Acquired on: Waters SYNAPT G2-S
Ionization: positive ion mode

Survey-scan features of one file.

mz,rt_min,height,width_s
296.8420,14.25,3.3e2,45
263.8617,14.31,5.1e2,28
310.9361,14.31,4.7e2,53
297.8381,14.31,3.7e2,40
107.9511,14.31,3.2e2,45
194.9392,14.31,2.7e2,41
133.9119,14.39,1.0e3,60
385.8371,14.44,8.4e2,48
285.8803,14.44,3.4e2,23
174.9387,14.50,6.7e2,40
131.9623,14.50,3.4e2,28
271.9068,14.50,2.8e2,20
307.9412,14.50,2.2e2,44
252.8998,14.58,5.2e2,53
153.9123,14.58,2.6e2,31
369.8275,14.64,3.0e2,23
193.9409,14.72,3.6e2,56
